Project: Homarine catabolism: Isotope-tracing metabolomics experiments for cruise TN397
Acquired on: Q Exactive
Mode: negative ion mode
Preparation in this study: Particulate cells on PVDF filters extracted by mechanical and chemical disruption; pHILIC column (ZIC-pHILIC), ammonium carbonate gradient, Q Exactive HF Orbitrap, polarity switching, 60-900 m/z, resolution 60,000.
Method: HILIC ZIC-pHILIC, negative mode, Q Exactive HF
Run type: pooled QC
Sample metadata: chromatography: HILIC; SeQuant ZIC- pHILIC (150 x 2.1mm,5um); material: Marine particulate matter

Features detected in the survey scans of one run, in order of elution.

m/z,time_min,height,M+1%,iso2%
117.0189,7.40,5.9e4,-,-
84.0443,7.40,5.4e4,-,-
215.0094,7.40,4.9e4,-,-
85.0031,7.40,4.6e4,-,-
61.0270,7.43,1.1e5,-,-
77.9684,7.43,6.0e4,-,-
93.0334,7.44,2.8e5,-,-
82.9598,7.44,5.6e4,-,-
226.9420,7.44,4.4e4,-,-
337.9061,7.46,4.4e4,-,-
213.0877,7.47,4.4e4,-,-
61.0174,7.49,3.5e5,-,-
61.0270,7.49,1.1e5,-,-
174.0666,7.49,6.6e4,-,-
154.9466,7.52,7.4e4,-,-
164.0346,7.52,5.0e4,-,-
162.0414,7.53,2.2e5,-,-
201.0779,7.53,4.9e4,-,-
99.0552,7.53,4.2e4,-,-
210.0783,7.53,4.1e4,-,-
102.0549,7.55,1.9e5,-,-
112.0141,7.55,6.7e4,-,-
122.0714,7.55,5.0e4,-,-
151.0504,7.55,4.0e4,-,-
170.9962,7.56,1.0e5,-,-
172.9572,7.58,2.3e5,-,-
88.9869,7.58,1.5e5,-,-
302.0007,7.58,5.2e4,-,-
239.1399,7.59,4.7e4,-,-
155.0012,7.61,5.3e4,-,-
109.9409,7.61,4.0e4,-,-
155.0818,7.62,6.9e4,-,-
78.9657,7.62,5.9e4,-,-
61.9695,7.62,5.2e4,-,-
211.9120,7.62,5.1e4,-,-
61.0431,7.62,4.9e4,-,-
212.2353,7.62,4.3e4,-,-
94.9306,7.68,3.9e4,-,-
152.0344,7.70,3.8e4,-,-
113.0234,7.70,3.7e4,-,-
